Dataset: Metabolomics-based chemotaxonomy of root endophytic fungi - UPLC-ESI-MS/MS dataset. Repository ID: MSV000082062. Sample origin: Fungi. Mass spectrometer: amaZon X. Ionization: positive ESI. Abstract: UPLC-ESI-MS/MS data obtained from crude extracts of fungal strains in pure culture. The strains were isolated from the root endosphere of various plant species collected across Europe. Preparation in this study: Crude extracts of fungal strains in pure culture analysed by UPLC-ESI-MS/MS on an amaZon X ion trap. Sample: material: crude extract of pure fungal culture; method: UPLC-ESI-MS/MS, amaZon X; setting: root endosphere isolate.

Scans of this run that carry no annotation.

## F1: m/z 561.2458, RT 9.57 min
229.031, 27
277.107, 21
331.976, 17
347.953, 41
349.027, 37
350.032, 21
360.994, 20
395.136, 17
397.075, 20
411.081, 32
429.054, 100
429.989, 17
460.010, 28
516.954, 47
527.176, 36
529.164, 42
542.126, 76
543.126, 55

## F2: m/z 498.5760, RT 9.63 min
236.013, 8
478.238, 11
479.233, 3
480.216, 100
481.215, 32

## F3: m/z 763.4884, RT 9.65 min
423.006, 8
440.972, 12
465.014, 6
477.130, 7
491.056, 7
519.172, 6
545.174, 14
563.170, 9
577.471, 8
617.216, 5
635.272, 6
665.241, 10
691.240, 35
692.198, 15
716.289, 5
719.320, 100
720.310, 36
721.315, 6

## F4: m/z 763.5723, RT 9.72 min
465.055, 26
491.057, 32
552.187, 21
553.160, 19
575.508, 20
576.480, 33
577.478, 81
578.436, 36
635.236, 18
664.394, 21
677.377, 18
691.349, 56
692.311, 31
718.114, 23
719.338, 100
720.316, 47
743.415, 32
745.299, 21

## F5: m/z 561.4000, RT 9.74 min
229.016, 24
244.974, 16
247.112, 14
311.089, 15
314.066, 12
329.058, 44
344.997, 18
359.066, 14
361.025, 24
385.033, 12
411.080, 32
429.083, 100
430.029, 24
469.101, 18
471.078, 12
495.122, 13
527.195, 31
529.138, 22

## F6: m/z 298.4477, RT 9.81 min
112.105, 3
125.084, 47
142.018, 10
157.928, 14
167.018, 7
177.209, 67
186.142, 10
197.145, 16
238.022, 24
263.156, 56
268.053, 69
278.014, 100
280.757, 31
283.803, 26

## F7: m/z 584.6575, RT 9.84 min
236.038, 4
454.209, 49
455.225, 18
472.229, 100
473.193, 24

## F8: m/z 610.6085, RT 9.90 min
236.061, 4
480.267, 67
481.264, 22
496.333, 3
498.249, 100
499.246, 28

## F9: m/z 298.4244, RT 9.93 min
146.893, 6
174.958, 20
227.083, 23
267.991, 100
278.741, 37
279.092, 27
280.155, 10
280.955, 8
286.114, 20

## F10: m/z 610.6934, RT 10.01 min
236.070, 4
480.263, 57
481.243, 18
498.242, 100
499.243, 25

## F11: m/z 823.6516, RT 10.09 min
368.992, 15
423.047, 32
424.001, 13
477.109, 22
569.168, 39
570.134, 8
605.265, 7
623.262, 100
624.248, 17
641.293, 8
677.283, 35
678.244, 10
695.331, 17
751.306, 56
752.350, 21
769.361, 68
770.337, 16
817.549, 9

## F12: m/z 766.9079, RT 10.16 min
247.148, 3
291.096, 17
292.108, 3
322.989, 3
335.005, 9
343.035, 2
397.110, 2
431.128, 2
441.011, 5
485.139, 3
617.258, 2
623.274, 4
661.383, 6
705.392, 3
748.723, 5
749.406, 100
750.463, 24

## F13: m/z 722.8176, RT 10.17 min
221.039, 4
247.103, 2
264.994, 3
291.110, 18
292.083, 4
299.033, 4
309.010, 3
335.049, 13
343.033, 3
579.232, 7
617.207, 4
661.367, 7
705.390, 100
706.354, 27

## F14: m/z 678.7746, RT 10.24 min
220.946, 3
234.992, 3
247.138, 6
291.082, 19
292.091, 2
308.966, 3
317.141, 2
335.072, 5
352.985, 2
397.114, 2
535.176, 5
573.243, 3
617.310, 4
660.902, 4
661.351, 100
662.308, 27

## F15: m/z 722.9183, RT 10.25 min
247.057, 4
291.130, 15
292.100, 5
299.034, 10
335.046, 7
336.056, 4
343.038, 3
379.053, 3
396.991, 3
529.029, 4
573.227, 4
579.164, 7
580.207, 3
617.286, 9
661.355, 4
704.713, 4
705.383, 100
706.384, 21

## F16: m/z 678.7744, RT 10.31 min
247.055, 5
265.003, 4
291.108, 21
292.114, 5
299.005, 5
309.013, 3
333.946, 2
334.300, 2
335.030, 16
441.054, 2
530.190, 2
535.135, 7
573.257, 7
574.058, 2
617.330, 5
660.860, 5
661.342, 100
662.329, 20

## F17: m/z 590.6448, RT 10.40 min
221.001, 2
254.991, 3
291.123, 16
292.143, 3
334.997, 4
447.051, 10
485.178, 3
573.281, 100
574.290, 20

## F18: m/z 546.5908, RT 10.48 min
291.117, 3
335.053, 6
403.049, 18
404.072, 3
413.108, 2
485.163, 3
529.222, 100
530.172, 27

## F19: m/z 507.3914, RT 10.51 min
154.999, 6
170.949, 5
183.048, 4
199.008, 6
243.038, 13
244.044, 4
259.865, 4
288.991, 3
298.968, 11
300.155, 3
348.950, 4
381.008, 100
381.992, 14
407.185, 5
421.018, 28
487.210, 5
488.143, 8
490.120, 9

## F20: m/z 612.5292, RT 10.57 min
236.033, 3
480.238, 3
482.269, 59
483.274, 20
498.302, 22
499.314, 5
500.280, 100
501.282, 25

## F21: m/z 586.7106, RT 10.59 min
236.039, 2
456.240, 52
457.233, 14
474.247, 100
475.250, 25

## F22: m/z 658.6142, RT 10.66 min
282.011, 4
285.173, 3
411.966, 4
507.589, 2
566.291, 6
567.260, 7
582.208, 2
584.280, 64
585.247, 16
610.343, 4
638.362, 12
639.363, 5
640.337, 100
641.345, 34

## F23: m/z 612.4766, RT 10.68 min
482.264, 39
483.242, 14
498.308, 4
500.280, 100
501.238, 26

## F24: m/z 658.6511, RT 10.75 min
282.047, 5
283.006, 4
353.083, 5
353.965, 5
397.039, 4
459.109, 12
547.278, 5
566.284, 8
584.264, 51
585.183, 10
610.334, 8
638.310, 13
639.279, 6
639.465, 8
640.303, 100
640.835, 7
641.301, 61
642.333, 13

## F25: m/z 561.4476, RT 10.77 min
243.008, 2
284.946, 2
329.047, 18
343.041, 3
349.059, 4
386.001, 2
403.042, 10
413.046, 3
426.954, 2
429.088, 11
451.164, 3
455.117, 3
471.114, 3
528.142, 2
542.344, 6
543.275, 100
544.224, 39
545.256, 4

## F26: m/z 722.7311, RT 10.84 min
236.041, 4
480.253, 51
481.233, 18
498.240, 100
499.236, 21
610.369, 10
705.551, 3

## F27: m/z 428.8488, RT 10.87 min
173.057, 18
263.110, 10
266.976, 16
285.073, 12
307.241, 10
311.183, 35
324.245, 15
329.019, 11
338.987, 19
381.141, 16
391.134, 25
393.030, 17
395.115, 11
409.117, 64
409.742, 12
410.135, 23
411.096, 100
412.152, 30

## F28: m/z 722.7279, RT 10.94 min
480.235, 53
481.193, 17
498.260, 100
499.232, 24
608.310, 4
609.419, 4
610.414, 20
611.399, 5
687.344, 8
688.324, 2
702.395, 3
704.364, 3
705.426, 5

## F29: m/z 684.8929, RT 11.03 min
282.211, 5
630.580, 3
631.608, 2
648.590, 11
649.592, 4
666.649, 100
667.626, 45

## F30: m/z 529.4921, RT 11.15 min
327.059, 86
328.052, 77
329.081, 89
330.041, 22
345.066, 24
397.065, 35
411.078, 41
413.037, 45
429.106, 25
479.151, 81
480.209, 34
481.098, 21
493.197, 22
495.221, 66
497.205, 100
498.162, 30
510.148, 47
511.192, 91

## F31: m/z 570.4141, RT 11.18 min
177.000, 5
283.097, 8
311.263, 6
371.060, 100
372.082, 14
375.160, 4
435.011, 4
465.068, 4
499.128, 4
509.190, 5
529.069, 5
532.146, 5
550.106, 4
550.340, 6
552.495, 5
552.878, 22
553.231, 71
554.246, 14

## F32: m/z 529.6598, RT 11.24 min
261.040, 11
326.995, 14
329.058, 13
343.029, 9
345.081, 23
377.059, 10
411.133, 100
429.077, 14
439.142, 13
451.179, 19
479.153, 48
480.123, 17
481.046, 11
495.183, 28
497.162, 84
498.197, 31
510.251, 9
511.135, 19

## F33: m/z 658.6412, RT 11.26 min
220.963, 6
264.995, 4
271.034, 7
308.924, 3
315.047, 12
327.044, 5
353.035, 6
371.059, 4
421.257, 2
459.038, 26
460.101, 5
553.250, 3
583.248, 2
597.338, 7
640.355, 16
641.386, 100
642.298, 24
647.241, 3

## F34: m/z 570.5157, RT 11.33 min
177.026, 4
221.000, 3
265.068, 4
271.042, 7
309.020, 2
314.964, 4
371.022, 22
372.014, 5
489.185, 2
550.252, 2
552.348, 4
553.280, 100
554.236, 27

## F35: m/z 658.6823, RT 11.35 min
289.119, 7
340.959, 7
375.057, 8
458.983, 24
459.170, 7
468.097, 7
468.961, 9
585.036, 8
597.336, 6
599.265, 9
611.281, 7
623.419, 10
638.387, 22
639.291, 23
640.386, 67
641.372, 100
642.208, 15
642.402, 14

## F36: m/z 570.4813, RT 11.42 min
197.886, 6
265.008, 7
271.051, 9
281.981, 34
282.948, 10
341.920, 8
343.073, 6
371.026, 48
372.046, 6
394.199, 7
435.035, 5
469.126, 8
534.165, 9
551.152, 6
551.452, 10
553.291, 100
554.086, 17
554.317, 8

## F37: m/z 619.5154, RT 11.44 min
238.978, 2
455.187, 3
499.243, 100
500.250, 29
501.266, 5
539.266, 12
540.260, 3
543.127, 7
544.201, 5
561.115, 4
599.282, 31
600.287, 11
601.262, 2

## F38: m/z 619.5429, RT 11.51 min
239.053, 4
437.116, 5
499.242, 100
500.223, 26
501.265, 3
515.244, 5
539.268, 10
543.151, 14
544.028, 6
544.243, 4
561.141, 8
562.009, 3
585.333, 4
599.283, 54
600.307, 23
601.297, 15
602.052, 4
602.319, 3

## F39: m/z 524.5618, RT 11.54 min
159.093, 75
161.010, 37
171.069, 49
173.051, 77
175.032, 59
186.996, 38
201.047, 100
215.076, 57
227.074, 37
249.018, 43
261.085, 42
405.156, 37
439.165, 45
482.011, 41
489.773, 54
490.190, 86
504.187, 48
505.212, 65

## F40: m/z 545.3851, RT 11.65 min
311.059, 58
313.166, 53
327.065, 37
329.047, 60
353.054, 27
355.225, 28
369.054, 42
387.121, 30
413.047, 57
427.037, 26
429.023, 33
445.082, 25
499.223, 27
511.164, 27
513.146, 100
514.303, 25
527.189, 56
529.252, 27

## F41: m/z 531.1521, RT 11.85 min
217.013, 8
220.027, 24
235.056, 52
237.010, 12
242.949, 20
258.991, 7
260.971, 14
276.880, 7
306.968, 49
313.070, 8
315.001, 7
396.664, 10
397.014, 44
398.009, 8
410.974, 100
411.972, 13
413.051, 9
497.163, 11

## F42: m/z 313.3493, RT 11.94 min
103.092, 28
107.928, 8
109.093, 100
110.100, 11
111.070, 14
117.062, 21
123.053, 88
125.102, 14
137.043, 30
139.134, 17
149.074, 14
151.065, 24
153.039, 17
165.096, 8
235.275, 10
239.113, 32
257.149, 95
258.143, 37

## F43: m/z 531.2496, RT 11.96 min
235.006, 44
282.991, 19
307.055, 33
313.060, 17
329.091, 17
331.099, 19
364.145, 15
396.080, 21
397.068, 100
410.993, 58
413.080, 32
435.017, 19
457.163, 17
489.047, 16
489.499, 19
489.731, 31
497.198, 27
511.157, 53

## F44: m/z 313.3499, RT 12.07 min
103.103, 20
109.082, 86
111.052, 24
117.012, 18
123.127, 100
125.051, 71
131.053, 10
137.079, 16
151.071, 21
179.114, 10
201.094, 10
213.053, 11
239.031, 13
257.026, 41
257.193, 16
258.147, 19
293.209, 9
296.225, 12

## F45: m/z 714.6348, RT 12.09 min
310.023, 4
313.166, 6
366.037, 4
433.131, 15
434.121, 3
622.430, 5
623.377, 9
638.449, 3
639.980, 4
640.413, 93
641.348, 23
666.245, 3
694.431, 12
695.517, 8
695.863, 6
696.384, 100
696.999, 4
697.342, 28

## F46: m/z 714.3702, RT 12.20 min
309.998, 8
365.950, 4
433.132, 19
434.158, 9
435.091, 4
475.146, 4
548.874, 4
622.363, 6
623.403, 8
638.468, 5
640.376, 83
641.282, 12
668.312, 4
694.411, 13
695.454, 8
696.415, 100
697.218, 5
697.423, 6

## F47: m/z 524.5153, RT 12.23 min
311.108, 9
313.159, 79
314.079, 16
314.328, 9
358.117, 6
359.060, 100
360.062, 62
361.112, 6
386.950, 6
404.980, 6
467.960, 6
477.056, 5
479.086, 10
489.014, 9
505.270, 19
506.682, 6
507.220, 14
514.533, 9

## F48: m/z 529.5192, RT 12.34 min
245.047, 5
271.058, 5
297.028, 5
371.076, 12
379.099, 25
380.146, 5
381.101, 10
395.069, 5
397.095, 100
398.060, 25
399.147, 6
413.088, 13
421.067, 7
429.014, 5
437.123, 4
439.114, 22
440.077, 11
455.110, 10

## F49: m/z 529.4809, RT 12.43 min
229.057, 5
259.046, 4
311.128, 3
327.019, 8
354.138, 4
371.016, 4
379.116, 23
380.043, 4
395.065, 6
397.085, 100
398.083, 19
411.076, 6
413.043, 11
421.095, 4
437.134, 7
439.078, 19
440.069, 4
455.169, 4

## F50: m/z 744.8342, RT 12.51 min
257.067, 39
301.090, 29
311.198, 33
313.219, 31
353.011, 23
447.105, 40
463.061, 45
559.267, 35
615.278, 49
617.347, 23
657.481, 31
706.451, 22
723.480, 46
724.220, 38
724.455, 51
725.412, 48
727.536, 100
742.559, 23

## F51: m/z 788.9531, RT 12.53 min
507.111, 30
531.389, 23
613.448, 26
701.490, 30
722.455, 100
722.675, 34
723.523, 64
724.511, 53
729.416, 21
740.484, 30
741.461, 22
743.323, 29
755.510, 20
768.476, 93
769.487, 59
770.361, 30
771.491, 54
772.438, 21

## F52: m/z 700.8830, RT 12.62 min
257.129, 12
309.020, 5
333.017, 7
515.137, 13
556.240, 5
571.301, 7
613.303, 43
614.241, 5
627.240, 7
647.563, 6
653.412, 7
664.646, 23
665.646, 17
668.303, 10
680.570, 5
681.409, 10
682.637, 100
683.571, 78

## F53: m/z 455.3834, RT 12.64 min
135.115, 22
250.960, 56
327.040, 79
339.169, 32
392.741, 22
393.234, 25
395.730, 26
399.102, 30
418.959, 23
430.835, 23
433.367, 55
435.023, 36
435.339, 37
436.024, 75
436.799, 27
437.188, 100
446.678, 21
452.803, 40

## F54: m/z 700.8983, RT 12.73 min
282.141, 6
391.044, 5
419.086, 6
461.144, 9
555.299, 5
557.262, 6
571.296, 11
573.287, 12
585.396, 5
586.585, 8
613.328, 66
646.687, 6
655.375, 12
664.617, 7
665.646, 13
681.377, 6
682.634, 100
683.586, 64

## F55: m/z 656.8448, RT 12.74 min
257.016, 29
264.877, 14
301.106, 28
302.094, 12
308.964, 12
319.099, 41
375.051, 18
471.118, 20
481.230, 26
483.139, 14
501.164, 12
559.300, 12
621.581, 13
623.255, 23
636.363, 32
637.199, 15
639.388, 100
640.368, 18

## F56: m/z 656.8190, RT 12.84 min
265.188, 27
300.172, 16
319.125, 69
375.095, 42
381.149, 36
471.060, 25
475.029, 15
505.171, 18
531.243, 19
567.281, 19
621.440, 33
626.374, 16
636.420, 23
637.008, 22
637.358, 40
638.333, 34
639.421, 100
640.150, 22

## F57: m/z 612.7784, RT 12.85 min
220.928, 28
257.072, 57
264.022, 28
371.079, 48
427.111, 100
428.124, 35
450.015, 25
498.180, 53
500.308, 37
507.183, 28
539.169, 66
565.200, 27
576.047, 24
593.422, 27
595.168, 26
595.461, 29
596.459, 27
601.852, 37

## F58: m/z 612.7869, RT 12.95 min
255.115, 92
256.138, 17
283.163, 100
284.223, 10
325.063, 4
327.026, 5
377.171, 4
427.045, 6
449.153, 4
468.095, 6
498.212, 5
499.263, 8
500.385, 8
575.240, 5
593.288, 15
594.273, 6
595.234, 9
595.425, 5

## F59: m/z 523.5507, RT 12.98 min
176.900, 10
189.016, 15
210.987, 5
257.073, 30
265.062, 5
270.129, 10
283.023, 11
301.099, 20
335.143, 5
339.068, 57
353.097, 7
365.138, 15
381.166, 5
403.116, 13
451.165, 37
463.146, 100
464.095, 13
507.206, 19

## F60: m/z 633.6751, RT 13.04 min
499.138, 13
521.282, 4
601.225, 100
602.238, 32
603.224, 13
614.303, 3
631.412, 4

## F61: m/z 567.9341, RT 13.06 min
341.184, 70
342.174, 14
359.103, 6
385.664, 4
386.223, 3
387.108, 100
388.055, 32
389.097, 8
415.021, 6
433.111, 4
489.097, 3
507.140, 6
509.145, 3

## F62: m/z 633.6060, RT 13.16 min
255.124, 7
285.010, 4
341.245, 11
452.066, 13
499.029, 4
500.244, 4
527.095, 4
531.058, 4
543.324, 11
584.919, 4
601.217, 100
602.213, 32
603.145, 5
613.379, 21
614.441, 11
615.382, 10
616.367, 4
631.371, 8

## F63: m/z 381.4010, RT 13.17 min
111.114, 16
144.866, 20
173.027, 23
192.021, 23
228.209, 20
250.991, 17
252.022, 41
255.075, 31
256.991, 24
281.116, 22
282.960, 19
293.053, 33
320.303, 34
322.127, 31
326.210, 51
352.306, 26
361.106, 24
363.272, 100

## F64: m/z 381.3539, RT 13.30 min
110.147, 51
125.991, 46
157.085, 100
171.084, 44
172.960, 40
177.084, 32
189.053, 38
223.990, 31
225.181, 41
226.210, 24
251.972, 53
253.084, 26
254.053, 24
255.147, 24
299.273, 25
350.022, 30
361.147, 44
363.114, 89

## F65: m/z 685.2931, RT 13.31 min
282.187, 5
557.317, 3
597.319, 6
630.637, 3
648.626, 10
649.584, 6
666.662, 100
667.016, 3
667.606, 49
668.553, 6

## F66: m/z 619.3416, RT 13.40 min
263.025, 23
309.207, 17
335.079, 21
337.123, 37
360.247, 42
361.011, 17
419.002, 72
485.160, 100
485.984, 15
486.241, 23
501.204, 15
542.239, 17
559.286, 19
573.241, 22
598.940, 17
599.434, 46
601.365, 33
617.404, 22

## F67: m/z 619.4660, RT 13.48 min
267.175, 24
309.264, 30
319.151, 32
418.998, 30
431.166, 31
433.104, 43
437.090, 31
447.226, 38
467.181, 29
485.132, 45
503.201, 22
505.163, 34
527.275, 25
599.439, 100
600.312, 34
601.476, 69
602.306, 35
617.451, 25

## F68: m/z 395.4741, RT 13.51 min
225.016, 10
236.999, 7
240.980, 7
251.014, 22
253.098, 14
269.011, 41
271.046, 9
283.257, 6
293.141, 23
294.107, 11
307.092, 13
311.091, 67
311.991, 11
325.043, 21
375.123, 8
376.186, 15
377.127, 100
378.111, 21

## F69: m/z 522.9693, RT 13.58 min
268.202, 4
270.235, 78
271.050, 3
296.236, 9
298.205, 100
299.215, 25
313.024, 3
321.022, 3
344.022, 5
387.056, 4
394.959, 4
409.109, 7
411.151, 3
419.048, 4
463.143, 4
464.147, 4
487.305, 4
507.274, 3

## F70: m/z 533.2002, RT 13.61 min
303.118, 5
315.088, 4
328.206, 4
329.092, 5
345.078, 5
371.088, 16
372.111, 69
373.124, 21
389.102, 4
414.111, 4
415.141, 22
416.182, 4
429.144, 8
431.117, 100
432.106, 17
473.174, 7
475.118, 9
514.232, 3

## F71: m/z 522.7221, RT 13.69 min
195.053, 17
206.963, 15
208.977, 16
270.142, 76
270.246, 15
298.260, 88
299.262, 27
311.147, 80
393.150, 13
441.024, 13
463.135, 34
475.141, 18
485.518, 13
503.204, 28
504.923, 88
505.180, 100
506.104, 16
506.418, 14

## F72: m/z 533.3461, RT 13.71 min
195.002, 22
220.996, 100
222.050, 9
250.981, 14
276.991, 98
313.183, 10
346.096, 10
372.101, 28
373.029, 11
401.043, 10
415.039, 15
421.171, 15
429.052, 13
431.158, 34
432.082, 10
473.195, 11
515.115, 15
531.240, 9

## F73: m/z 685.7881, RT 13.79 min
282.124, 6
300.172, 2
329.104, 2
355.160, 3
428.842, 3
502.387, 3
541.289, 2
597.359, 7
630.611, 4
640.338, 3
648.603, 10
649.391, 2
650.722, 2
666.663, 100
667.613, 54
668.621, 13
683.510, 3

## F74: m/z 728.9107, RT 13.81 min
247.084, 23
271.064, 30
291.095, 65
315.065, 20
319.085, 16
335.027, 28
359.030, 37
403.059, 12
429.175, 31
447.090, 18
448.028, 16
473.129, 31
639.454, 17
708.444, 57
709.412, 100
709.895, 21
710.479, 30
711.396, 18
